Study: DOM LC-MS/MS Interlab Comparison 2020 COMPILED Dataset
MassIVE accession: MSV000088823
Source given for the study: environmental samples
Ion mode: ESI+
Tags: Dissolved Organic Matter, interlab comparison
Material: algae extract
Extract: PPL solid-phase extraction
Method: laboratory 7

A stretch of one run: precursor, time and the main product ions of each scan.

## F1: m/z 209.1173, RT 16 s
m/z	norm. int.
209.115	999
149.096	818
107.086	717
93.070	646
149.060	611
121.101	603
121.065	549
135.081	548
163.112	485
191.107	446
81.070	430
135.117	430
95.086	397
163.075	366

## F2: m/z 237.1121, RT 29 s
m/z	norm. int.
237.110	999
177.091	574
121.101	450
95.086	388
107.086	363
81.070	345
149.096	345
191.106	343
177.055	342
163.076	339
69.071	324
135.081	320
213.922	312
219.101	294

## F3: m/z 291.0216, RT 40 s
m/z	norm. int.
198.974	999
291.022	290
234.996	133
214.990	89
80.948	81
115.037	63
216.985	59
129.016	56
199.022	53
164.921	47

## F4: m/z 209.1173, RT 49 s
m/z	norm. int.
209.116	999
149.096	836
107.086	692
121.101	673
149.060	657
135.081	647
93.070	630
95.086	551
191.106	489
163.112	487
121.065	480
135.117	460
81.070	427
109.065	389

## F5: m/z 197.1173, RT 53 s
m/z	norm. int.
179.107	999
197.115	782
135.117	516
133.101	421
107.086	398
161.096	327
137.096	323
137.060	321
95.086	304
123.081	280
81.070	240
109.065	232
119.086	227
93.070	225

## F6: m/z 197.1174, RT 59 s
m/z	norm. int.
179.107	999
197.115	767
135.117	486
133.101	424
107.086	369
137.060	361
161.096	321
137.096	316
123.081	272
95.086	256
119.086	229
81.070	219
109.101	209
109.065	202

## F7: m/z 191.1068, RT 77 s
m/z	norm. int.
191.105	999
145.101	500
131.086	444
135.080	379
163.075	329
121.101	298
149.096	288
173.096	285
163.112	281
107.086	266
173.059	250
135.117	227
93.070	221
167.977	204

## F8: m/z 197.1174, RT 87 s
m/z	norm. int.
179.107	999
197.115	766
135.117	499
133.101	442
107.086	382
161.096	309
137.060	281
137.096	267
95.086	233
123.081	226
109.065	223
109.101	213
119.086	202
81.070	178

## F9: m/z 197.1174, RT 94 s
m/z	norm. int.
179.107	999
197.115	697
135.117	499
133.101	419
107.086	394
161.096	329
137.096	292
137.060	289
123.081	227
95.086	227
119.086	202
109.065	200
93.070	195
81.071	192

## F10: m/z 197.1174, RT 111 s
m/z	norm. int.
179.107	999
197.116	755
135.117	443
133.101	392
107.086	375
161.096	310
137.096	298
137.060	247
95.086	221
123.081	207
119.086	207
93.070	168
109.065	167
109.102	164

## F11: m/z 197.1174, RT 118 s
m/z	norm. int.
179.107	999
197.116	803
135.117	501
133.101	455
107.086	396
161.096	307
137.060	283
137.096	249
123.081	231
95.086	218
109.065	198
81.070	185
93.070	181
119.086	177

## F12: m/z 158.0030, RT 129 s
m/z	norm. int.
125.003	999
97.008	263
106.992	131

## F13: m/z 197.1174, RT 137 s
m/z	norm. int.
179.106	999
197.116	788
135.117	479
133.101	400
107.086	370
161.096	303
137.060	272
137.096	260
119.086	187
95.086	176
109.065	162
109.102	160
123.081	159
151.076	147

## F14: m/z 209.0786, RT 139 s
m/z	norm. int.
209.078	999
149.096	131
149.060	126
107.086	120
135.080	112
121.101	101
93.070	94
121.065	90
95.086	85
185.970	85
163.076	84
135.117	79
109.065	72
191.104	72

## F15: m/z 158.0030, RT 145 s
m/z	norm. int.
125.003	999
97.008	282
98.060	160
106.992	132

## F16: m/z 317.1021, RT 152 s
m/z	norm. int.
317.101	999
204.018	270
222.029	142
299.091	131
158.012	122
289.106	119
272.080	100
271.095	97
176.023	73
300.073	70
186.008	62
290.089	50
109.101	42
201.090	37

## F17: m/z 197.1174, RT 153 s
m/z	norm. int.
179.106	999
197.116	755
135.117	474
107.086	408
133.101	406
161.096	290
137.096	255
137.060	234
95.086	214
109.065	204
123.081	190
119.086	188
109.102	165
93.070	164

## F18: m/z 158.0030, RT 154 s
m/z	norm. int.
125.003	999
97.008	258
106.992	137
112.112	98

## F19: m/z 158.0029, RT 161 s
m/z	norm. int.
125.003	999
97.008	257
106.992	119
98.061	118

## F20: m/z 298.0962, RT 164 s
m/z	norm. int.
275.080	999
247.085	300
293.091	250
229.075	218
257.069	110
163.028	74
265.096	70
211.064	66
84.960	63
298.095	60
203.059	58

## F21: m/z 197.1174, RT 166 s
m/z	norm. int.
179.107	999
197.116	788
135.117	479
133.101	414
107.086	372
113.035	354
161.096	265
137.096	234
137.060	229
123.081	183
109.102	172
95.086	165
119.086	163
85.065	162

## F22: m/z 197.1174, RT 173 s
m/z	norm. int.
179.107	999
197.116	830
135.117	495
133.101	433
107.086	380
161.096	300
137.060	279
137.095	239
95.086	200
123.081	198
109.065	188
151.112	179
81.070	165
119.086	163

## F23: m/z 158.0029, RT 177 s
m/z	norm. int.
125.003	999
97.008	269
106.992	135

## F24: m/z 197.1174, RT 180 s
m/z	norm. int.
179.106	999
197.116	777
135.117	513
133.101	451
107.086	414
161.096	278
137.096	255
137.060	241
138.091	210
119.086	191
123.081	185
93.070	180
95.086	179
109.101	173

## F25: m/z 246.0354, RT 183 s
m/z	norm. int.
246.035	999
202.045	645
240.910	129
84.960	73
228.196	66
220.056	49
222.932	49
212.915	39
228.160	37
240.977	37
222.968	36
186.091	32
225.061	31

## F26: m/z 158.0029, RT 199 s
m/z	norm. int.
125.003	999
97.008	263
106.992	127
148.019	45

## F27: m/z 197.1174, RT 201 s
m/z	norm. int.
179.107	999
197.116	778
135.117	455
133.101	390
107.086	351
161.096	293
137.060	250
137.096	235
119.086	182
109.065	163
123.081	163
109.101	161
95.086	151
93.070	143

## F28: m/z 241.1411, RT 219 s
m/z	norm. int.
241.139	999
218.008	203
199.997	176
107.086	170
81.070	162
181.084	158
84.960	149
235.964	142
95.086	137
83.086	137
121.102	136
218.041	129
69.070	119
93.070	115

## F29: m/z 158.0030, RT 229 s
m/z	norm. int.
125.003	999
97.008	277
106.992	134
148.019	49

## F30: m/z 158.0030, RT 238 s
m/z	norm. int.
125.003	999
97.008	275
106.992	128
148.018	57

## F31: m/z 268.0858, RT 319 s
m/z	norm. int.
245.070	999
263.080	821
227.059	317
268.086	60
189.044	58

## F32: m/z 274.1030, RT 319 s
m/z	norm. int.
251.087	999
233.077	474
223.092	199
215.066	87
274.103	65

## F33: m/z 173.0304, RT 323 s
m/z	norm. int.
150.014	999
122.019	490
149.941	212
167.951	88
99.004	82
173.030	79
90.904	63

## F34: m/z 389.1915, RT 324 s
m/z	norm. int.
217.081	999
333.164	746
369.185	296
235.093	112
351.174	44

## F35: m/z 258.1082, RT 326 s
m/z	norm. int.
235.092	999
217.081	286
258.108	147

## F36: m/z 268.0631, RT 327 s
m/z	norm. int.
245.047	999
263.057	267
227.037	218
268.063	155
160.990	109
250.052	72
142.979	68
245.069	61
244.957	43

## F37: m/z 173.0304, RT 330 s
m/z	norm. int.
150.014	999
122.019	487
149.941	163
173.030	81
99.004	79
167.951	64
90.904	52
132.003	41

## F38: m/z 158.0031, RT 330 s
m/z	norm. int.
125.003	999
97.008	285
106.992	129
148.019	84

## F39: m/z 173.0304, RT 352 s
m/z	norm. int.
150.014	999
122.019	484
149.941	168
173.030	84
99.004	80
167.951	62
90.904	46
132.003	41
145.035	41

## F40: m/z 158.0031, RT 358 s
m/z	norm. int.
125.003	999
97.008	269
106.992	128
148.019	102

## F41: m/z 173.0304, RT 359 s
m/z	norm. int.
150.014	999
122.020	481
149.941	169
173.030	88
99.004	82
167.951	64
90.904	46
132.004	43
145.035	41

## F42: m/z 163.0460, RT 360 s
m/z	norm. int.
140.030	999
163.046	679
139.982	116
138.034	62
107.086	54
122.019	46
116.967	42
145.101	42

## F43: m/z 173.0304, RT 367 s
m/z	norm. int.
150.014	999
122.019	513
149.941	178
173.030	96
99.004	77
167.951	70
90.904	50
145.035	43
132.004	41

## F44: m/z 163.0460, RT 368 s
m/z	norm. int.
140.030	999
163.046	654
139.982	118
138.034	56
122.019	50
107.086	46
116.967	44

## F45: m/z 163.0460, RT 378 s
m/z	norm. int.
140.030	999
163.046	683
139.982	115
138.034	59
122.019	51
107.086	49
116.966	42

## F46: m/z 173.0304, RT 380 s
m/z	norm. int.
150.014	999
122.020	505
149.941	200
173.030	103
167.951	83
99.004	79
90.904	52
145.035	43

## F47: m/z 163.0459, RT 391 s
m/z	norm. int.
140.030	999
163.046	652
139.982	111
138.034	56
122.019	50
107.086	49

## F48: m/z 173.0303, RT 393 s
m/z	norm. int.
150.014	999
122.019	509
149.941	160
173.030	107
99.004	83
167.951	64
90.904	46
145.035	43

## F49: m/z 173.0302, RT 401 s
m/z	norm. int.
150.014	999
122.019	490
149.941	151
173.030	97
99.004	79
167.951	52
131.086	42
132.003	40
145.035	40

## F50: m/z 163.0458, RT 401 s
m/z	norm. int.
140.030	999
163.046	690
139.982	99
138.034	58
122.019	50

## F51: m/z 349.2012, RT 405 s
m/z	norm. int.
349.199	999
303.196	593
321.206	458
319.190	214
285.185	177
331.190	110
107.086	102
133.065	101
145.101	99
189.128	90
119.086	90
161.096	84
159.117	82
257.190	74

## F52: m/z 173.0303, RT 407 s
m/z	norm. int.
150.014	999
122.019	509
149.941	149
173.030	115
99.004	87
167.951	64
145.035	49
90.904	42
132.004	41

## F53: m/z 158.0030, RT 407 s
m/z	norm. int.
125.003	999
97.008	269
106.992	130
148.019	120

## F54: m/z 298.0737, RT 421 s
m/z	norm. int.
275.058	999
261.042	480
298.074	146
225.020	80
279.053	69
187.005	66
243.031	61
274.948	54
257.047	48
228.138	46

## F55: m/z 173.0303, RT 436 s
m/z	norm. int.
150.014	999
122.020	502
149.941	143
173.030	118
99.004	79
167.951	64
145.035	52
90.904	40

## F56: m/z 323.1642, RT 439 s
m/z	norm. int.
300.148	999
318.159	653
282.137	176
323.163	44
287.125	42

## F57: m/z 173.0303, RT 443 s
m/z	norm. int.
150.014	999
122.019	517
149.941	163
173.030	120
99.004	84
167.951	62
145.035	53
90.904	49
132.004	41

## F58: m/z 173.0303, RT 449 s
m/z	norm. int.
150.014	999
122.019	497
149.940	136
173.030	125
99.004	84
145.035	55
167.951	47
132.003	43

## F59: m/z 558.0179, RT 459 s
m/z	norm. int.
58.961	999
117.998	460
136.008	348
99.987	235
511.985	150
488.969	60
159.024	59
141.014	53

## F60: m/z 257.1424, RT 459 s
m/z	norm. int.
257.142	999
201.080	939
200.076	619

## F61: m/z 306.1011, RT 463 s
m/z	norm. int.
283.085	999
301.096	869
84.960	259
163.112	215
265.074	134
273.101	102
306.101	97
255.090	43
102.970	41

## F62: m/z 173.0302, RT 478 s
m/z	norm. int.
150.014	999
122.019	509
149.940	138
173.030	136
99.004	82
145.035	63
167.951	53
132.003	42

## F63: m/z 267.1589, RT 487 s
m/z	norm. int.
165.127	999
267.157	569
249.148	479
103.039	397
193.086	218
95.049	107
95.086	91
107.086	80
109.065	77
220.981	77
85.029	75
207.137	74
147.117	73
109.101	68

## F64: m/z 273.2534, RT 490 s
m/z	norm. int.
95.086	999
228.196	994
90.977	872
119.086	805
133.101	776
81.070	751
226.929	722
69.070	706
155.975	705
131.085	692
105.070	659
175.148	617
147.080	611
83.086	600

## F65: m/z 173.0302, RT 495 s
m/z	norm. int.
150.014	999
122.019	497
173.030	124
149.941	118
99.004	84
145.035	60
167.951	44
132.004	43

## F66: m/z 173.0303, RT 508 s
m/z	norm. int.
150.014	999
122.019	511
173.030	149
149.941	111
99.004	83
145.035	66
167.951	44
132.003	41

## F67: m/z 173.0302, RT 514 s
m/z	norm. int.
150.014	999
122.019	493
173.030	136
149.941	114
99.004	75
145.035	63
167.951	44

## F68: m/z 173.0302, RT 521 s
m/z	norm. int.
150.014	999
122.019	490
173.030	134
149.940	114
99.004	79
145.035	61
145.101	57
132.003	41

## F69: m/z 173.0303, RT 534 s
m/z	norm. int.
150.014	999
122.019	517
173.030	166
149.941	104
99.004	82
145.035	71

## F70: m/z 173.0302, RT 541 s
m/z	norm. int.
150.014	999
122.019	515
173.030	170
149.940	99
99.004	86
145.035	73
131.086	72
132.003	43

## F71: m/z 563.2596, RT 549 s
m/z	norm. int.
527.283	999
563.258	785
429.172	160
81.070	59
95.086	46
109.101	44
365.229	41

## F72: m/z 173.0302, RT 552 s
m/z	norm. int.
150.014	999
122.019	517
173.030	173
149.940	112
99.004	81
145.035	71
132.003	43
131.086	42

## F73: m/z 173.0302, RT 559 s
m/z	norm. int.
150.014	999
122.019	493
173.030	188
149.940	106
145.035	84
99.004	80
132.003	44

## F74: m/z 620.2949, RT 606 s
m/z	norm. int.
579.268	999
597.279	655
333.249	586
341.039	401
371.264	285
281.017	241
248.992	219
305.017	213
383.264	212
519.248	210
267.002	207
620.294	201
359.050	187
239.007	141

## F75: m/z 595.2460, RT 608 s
m/z	norm. int.
595.246	999
282.979	292
300.990	214
331.215	153
313.205	146
264.969	122
201.007	91
369.231	60
161.012	48
182.996	48
143.001	46
535.225	44
162.991	38
577.236	36

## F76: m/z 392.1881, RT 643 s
m/z	norm. int.
369.172	999
392.188	199
351.161	179
349.146	70
271.063	66

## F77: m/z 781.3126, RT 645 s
m/z	norm. int.
261.042	999
555.298	354
313.274	261
781.309	230
525.072	196
317.068	159
284.058	145
262.931	103
543.083	100
299.057	97
354.978	95
611.220	95
279.053	88
372.988	82

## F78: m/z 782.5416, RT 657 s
m/z	norm. int.
620.489	999
782.543	771
290.211	467
308.222	238
382.259	211
313.274	203
364.248	68
68.942	65
71.085	53
86.948	51
85.027	46
95.084	44
57.069	44

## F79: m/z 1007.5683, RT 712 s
m/z	norm. int.
1007.569	999
971.592	495
659.362	315
845.486	127
857.487	96
497.308	91
715.348	54
405.137	43
111.954	42
313.274	42
953.586	33
809.537	32
347.095	30
107.956	26

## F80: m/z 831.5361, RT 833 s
m/z	norm. int.
795.559	999
831.536	616
497.308	296
539.319	91
313.274	44

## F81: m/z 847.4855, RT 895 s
m/z	norm. int.
587.465	999
603.459	301
813.480	279
507.364	113
349.232	98
353.265	79
313.274	69
575.247	57
291.193	52
621.469	45
579.277	44
635.407	42

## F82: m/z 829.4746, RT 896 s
m/z	norm. int.
603.460	999
291.193	321
365.229	113
829.467	78
507.366	70
67.052	56
313.273	44
347.218	41
591.245	40

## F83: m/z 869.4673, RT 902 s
m/z	norm. int.
767.361	999
583.253	919
869.462	487
270.987	320
851.458	262
329.028	236
655.268	180
755.363	174
168.955	148
387.033	148
511.124	144
286.980	127
313.273	115
459.055	104

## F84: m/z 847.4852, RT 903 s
m/z	norm. int.
587.465	999
603.460	285
813.479	220
349.236	88
507.363	82
353.265	69
621.467	63
313.274	57
291.193	53
575.250	46
635.415	46
579.278	42

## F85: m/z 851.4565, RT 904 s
m/z	norm. int.
851.455	999
583.253	593
329.027	161
270.985	129
595.218	102
313.175	81
198.965	30
288.996	28
313.274	25

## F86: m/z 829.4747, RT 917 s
m/z	norm. int.
603.460	999
291.193	338
365.230	122
829.472	68
67.052	53
347.219	49

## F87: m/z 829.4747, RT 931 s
m/z	norm. int.
603.460	999
291.193	318
365.230	112
829.469	94
347.220	57
67.052	51

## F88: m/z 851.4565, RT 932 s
m/z	norm. int.
851.456	999
583.253	430
329.027	173
270.986	123
313.176	106
595.215	102
313.274	27
301.212	26
198.965	21
590.477	18
288.996	18

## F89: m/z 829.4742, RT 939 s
m/z	norm. int.
603.460	999
291.193	297
365.230	118
829.470	98
591.245	56
67.052	53

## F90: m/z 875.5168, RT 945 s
m/z	norm. int.
615.497	999
631.492	426
841.509	295
649.503	220
507.365	125
377.265	96
613.480	81
353.266	77
319.222	76
393.261	67
603.277	65
579.280	57
313.273	55
635.414	45

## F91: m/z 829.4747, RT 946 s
m/z	norm. int.
603.460	999
291.193	300
365.230	118
829.473	87
67.052	52
347.219	44
